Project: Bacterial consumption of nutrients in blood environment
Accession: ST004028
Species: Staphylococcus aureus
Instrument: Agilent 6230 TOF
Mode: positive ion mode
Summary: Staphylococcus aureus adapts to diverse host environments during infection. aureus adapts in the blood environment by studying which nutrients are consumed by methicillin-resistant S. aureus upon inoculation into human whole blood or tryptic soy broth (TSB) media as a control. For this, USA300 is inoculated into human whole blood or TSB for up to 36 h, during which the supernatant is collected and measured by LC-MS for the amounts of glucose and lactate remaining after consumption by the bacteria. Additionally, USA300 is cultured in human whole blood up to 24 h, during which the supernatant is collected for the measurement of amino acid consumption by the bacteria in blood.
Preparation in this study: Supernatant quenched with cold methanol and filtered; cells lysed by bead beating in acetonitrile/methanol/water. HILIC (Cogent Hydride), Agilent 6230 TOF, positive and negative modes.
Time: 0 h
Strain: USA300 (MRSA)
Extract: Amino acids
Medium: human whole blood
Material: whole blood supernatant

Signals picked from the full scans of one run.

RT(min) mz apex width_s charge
5.40 202.008 8.3e3 8 -
5.41 134.019 2.5e4 12 -
5.41 337.985 1.2e4 12 -
5.41 175.047 1.1e4 13 -
5.41 88.110 1.1e4 93 -
5.41 793.545 1.0e4 27 1
5.41 409.191 7.9e3 10 -
5.43 87.092 3.4e4 43 -
5.43 128.108 1.6e4 8 -
5.46 267.981 3.1e4 87 -
5.46 179.123 2.9e4 8 -
5.51 241.020 2.7e4 115 -
5.55 217.009 3.6e4 131 -
5.55 132.075 2.5e4 20 -
5.55 1178.772 1.9e4 74 1
5.56 335.969 2.6e4 88 -
5.56 108.079 1.9e4 23 -
5.56 284.996 1.4e4 89 -
5.58 1042.798 2.5e4 77 -
5.58 258.036 2.1e4 130 -
5.60 770.852 4.4e4 82 -
5.60 608.880 9.1e3 96 -
5.61 352.984 1.2e4 88 -
5.63 838.839 4.3e4 81 1
5.63 906.825 3.2e4 79 -
5.65 1110.785 2.2e4 56 -
5.66 702.865 4.7e4 86 1
5.66 197.120 2.2e4 219 -
5.66 295.212 7.6e3 40 -
5.68 682.330 1.6e4 14 1
5.68 103.131 1.6e4 30 -
5.68 634.312 1.4e4 13 1
5.70 614.343 4.2e4 14 1
5.70 60.078 3.4e4 11 -
5.70 974.812 2.8e4 78 -
5.71 566.325 4.6e4 13 1
5.73 568.339 1.7e4 15 1
5.76 255.981 7.8e3 19 -
5.78 612.327 3.4e4 15 1
5.78 76.039 9.4e3 22 -
5.80 680.315 1.2e4 15 1
5.80 522.357 8.2e3 17 -
5.81 532.355 8.8e3 12 -
5.88 746.289 1.1e4 15 1
5.90 678.301 2.6e4 14 -
5.91 164.031 9.9e3 19 -
5.93 497.346 1.0e4 16 -
5.93 502.334 9.0e3 10 -
5.95 722.286 2.3e4 15 1
5.95 790.275 1.3e4 13 1
5.95 858.260 7.8e3 14 1
5.96 654.299 4.6e4 15 1
5.96 106.109 2.4e4 56 -
5.96 300.008 9.0e3 22 -
5.98 496.343 3.4e4 15 -
5.98 120.065 9.0e3 25 -
6.03 227.958 9.9e3 90 -
6.03 540.892 8.5e3 95 -
6.04 60.073 4.6e4 35 -
6.04 516.247 1.5e4 15 -
6.08 614.343 4.5e4 13 1
6.08 568.339 2.1e4 12 1
6.08 634.312 1.7e4 13 1
6.08 516.301 1.5e4 15 -
6.09 682.329 1.6e4 16 1
6.09 524.378 1.6e4 20 1
6.09 750.312 1.0e4 16 1
6.14 129.067 1.6e4 25 -
6.16 522.355 1.1e4 18 1
6.16 749.298 9.7e3 220 -
6.18 612.327 4.2e4 13 1
6.18 83.060 1.7e4 101 -
6.18 680.315 1.4e4 14 1
6.21 532.355 1.3e4 8 1
6.24 157.099 1.3e4 22 -
6.24 305.164 7.7e3 33 -
6.26 285.993 8.2e3 28 -
6.28 160.036 2.3e4 17 -
6.28 746.289 1.5e4 13 -
6.28 228.023 1.0e4 17 -
6.28 70.065 9.9e3 22 -
6.29 678.300 3.4e4 13 1
6.29 296.012 1.5e4 19 -
6.29 490.291 1.3e4 13 -
6.29 201.064 1.0e4 21 -
6.29 363.998 7.8e3 19 -
6.31 814.273 8.0e3 12 -
6.33 530.334 9.6e3 7 2
6.34 207.209 3.7e4 11 1
6.34 790.276 1.4e4 13 -
6.34 405.973 7.7e3 28 -
6.36 496.343 4.4e4 13 1
6.36 722.286 2.8e4 14 -
6.36 269.997 1.4e4 29 -
6.36 723.301 9.4e3 12 -
6.36 490.219 7.9e3 26 -
6.38 858.260 8.9e3 13 -
6.38 540.315 8.6e3 20 -
6.41 134.019 1.5e4 28 -
6.41 131.083 1.4e4 32 -
